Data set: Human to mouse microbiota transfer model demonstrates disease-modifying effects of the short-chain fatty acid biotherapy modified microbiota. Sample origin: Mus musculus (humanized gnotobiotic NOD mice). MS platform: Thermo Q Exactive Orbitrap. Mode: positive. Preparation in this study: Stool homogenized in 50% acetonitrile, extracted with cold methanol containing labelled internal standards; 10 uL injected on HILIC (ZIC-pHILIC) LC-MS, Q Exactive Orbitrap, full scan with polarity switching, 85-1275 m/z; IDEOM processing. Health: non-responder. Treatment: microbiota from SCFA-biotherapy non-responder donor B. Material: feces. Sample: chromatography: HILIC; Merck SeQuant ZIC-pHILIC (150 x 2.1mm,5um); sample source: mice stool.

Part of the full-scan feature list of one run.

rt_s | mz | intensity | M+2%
1284 | 333.166 | 3.8e7 | -
1284 | 273.145 | 1.8e7 | -
1284 | 363.177 | 1.5e7 | -
1285 | 246.182 | 3.1e7 | -
1285 | 329.171 | 6.4e6 | -
1286 | 133.097 | 1.5e7 | -
1286 | 116.071 | 8.4e6 | -
1288 | 123.041 | 6.2e6 | -
1289 | 289.152 | 7.9e6 | -
1292 | 225.124 | 5.7e6 | -
1293 | 319.162 | 8.1e7 | 3
1294 | 303.155 | 8.4e7 | -
1296 | 180.087 | 8.5e6 | -
1300 | 130.087 | 5.4e6 | -
1302 | 161.129 | 2.9e7 | -
1305 | 259.129 | 7.0e6 | 2
1307 | 376.172 | 5.9e6 | -
1311 | 260.172 | 6.0e6 | -
1315 | 349.161 | 2.4e7 | 2
1315 | 229.119 | 1.6e7 | -
1319 | 319.149 | 7.9e7 | 3
1325 | 199.108 | 2.1e7 | -
1325 | 185.140 | 1.0e7 | -
1329 | 319.164 | 5.9e6 | -
1332 | 147.113 | 1.6e8 | -
1333 | 130.087 | 4.5e7 | -
1408 | 175.119 | 2.0e8 | -
1411 | 185.128 | 1.1e7 | -
1434 | 132.113 | 5.0e7 | -
1440 | 115.087 | 1.4e7 | -
1632 | 212.096 | 9.4e7 | 5
1646 | 239.129 | 1.2e7 | -
1646 | 163.076 | 9.3e6 | -
1647 | 453.345 | 2.2e8 | 5
1647 | 227.176 | 1.2e8 | -
1647 | 276.196 | 5.2e7 | -
1647 | 470.371 | 4.2e7 | 6
1649 | 340.260 | 3.4e8 | -
1649 | 158.154 | 5.2e6 | -
1650 | 228.179 | 1.4e7 | -
1650 | 200.202 | 6.3e6 | -
1650 | 341.765 | 5.9e6 | -
1654 | 680.515 | 2.8e7 | -
1654 | 696.539 | 8.8e6 | -
1705 | 679.512 | 6.3e7 | -
1705 | 453.846 | 5.9e6 | -
1708 | 276.729 | 5.4e6 | -
